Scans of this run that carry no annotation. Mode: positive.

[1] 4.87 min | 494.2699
120.0800:2 133.0863:5 134.0877:2 144.0775:4 166.0907:3 167.0916:1 177.1116:7 221.1353:3 233.0720:2 277.0932:2 303.1475:1 321.1185:2 469.2538:2 479.2386:1 491.2627:6 491.7622:4 492.2600:3 494.2695:100

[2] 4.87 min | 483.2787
102.0686:23 124.0793:17 133.0869:100 144.0782:33 155.0955:13 166.0913:12 177.1117:84 178.1178:13 199.1329:8 221.1349:18 229.0975:9 265.1672:12 305.1589:9 349.1848:9 375.1971:15 419.2194:11 435.2279:10 481.2988:9

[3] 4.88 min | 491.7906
118.0312:27 133.0860:100 134.0907:22 144.0773:81 166.0889:48 177.1124:100 183.0749:21 187.1456:30 218.0951:26 221.1342:41 229.1530:25 240.1131:34 262.1210:30 277.0930:51 287.1398:29 311.1324:21 335.1400:22 469.2485:33

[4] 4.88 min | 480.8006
102.0692:19 120.0820:17 130.0632:15 132.0785:15 133.0865:100 134.0886:16 144.0776:17 150.0909:12 155.1024:24 177.1099:54 207.1169:12 221.1435:15 246.1176:12 256.1127:13 283.1729:12 331.1725:18 469.2490:12 479.2462:19

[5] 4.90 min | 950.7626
96.1042:26 110.0690:33 126.0562:29 138.0526:34 157.0623:79 157.0890:31 168.0624:40 174.0855:72 185.0545:36 201.1181:26 202.0812:100 247.1304:68 303.1238:25 313.1118:46 331.1221:28 337.2101:25 390.2072:30 574.2381:29

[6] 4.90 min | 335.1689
197.0743:13 198.0804:22 201.1372:15 212.0994:15 213.1020:26 225.0669:16 226.0735:32 227.1194:19 229.1001:17 229.1241:21 240.0891:33 241.0967:100 242.0997:19 255.1111:33 256.1167:22 257.1287:34 258.1315:17 283.1063:35

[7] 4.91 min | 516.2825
113.0588:1 120.0838:1 133.0864:5 144.0774:6 166.0897:2 175.0886:2 177.1120:3 188.1012:2 221.1373:3 243.1195:1 265.1607:1 338.1466:1 391.1979:1 513.2674:3 513.7733:5 513.8441:1 514.2739:1 516.2826:100

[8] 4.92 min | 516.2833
133.0871:5 144.0770:3 166.0887:2 177.1116:4 178.1155:1 188.1023:1 221.1393:1 233.0699:1 251.0847:1 277.0962:1 331.1698:1 391.1956:1 491.2674:1 513.2736:4 513.7761:5 514.2729:1 514.7736:1 516.2842:100

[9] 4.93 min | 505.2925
102.0685:8 124.0802:7 131.0697:7 133.0862:100 144.0765:45 155.0982:7 166.0898:23 175.0973:9 177.1121:58 178.1172:10 199.0959:7 221.1375:18 243.1212:7 287.1449:10 347.1679:7 391.1917:7 435.2231:8 463.2564:7

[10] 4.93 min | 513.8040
120.0825:13 131.0681:12 133.0859:98 144.0771:97 166.0904:53 177.1116:100 178.1176:15 188.1014:29 196.0830:13 207.0525:14 217.1032:15 221.1383:27 251.0728:16 262.1239:20 265.1633:23 277.0933:24 435.2135:18 491.7590:11

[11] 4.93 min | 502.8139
102.0680:40 124.0810:14 133.0862:100 135.1027:10 144.0767:27 146.0938:17 155.1001:22 166.0898:24 175.0939:10 177.1129:91 199.0970:11 221.1370:25 265.1628:14 287.1430:14 349.1871:10 479.2479:12 481.2628:10 501.2588:21

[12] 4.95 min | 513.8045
89.0596:12 102.0690:13 120.0779:12 133.0855:100 144.0767:63 155.0966:14 166.0894:31 177.1131:92 188.0986:21 189.0436:14 207.0569:13 210.1166:15 221.1394:20 233.0777:22 240.1169:13 258.1559:14 315.1565:12 507.2763:14

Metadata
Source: Homo sapiens
MS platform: maXis
Study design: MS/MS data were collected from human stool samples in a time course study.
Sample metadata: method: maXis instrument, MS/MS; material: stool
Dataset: Human Stool Study from Human Stool
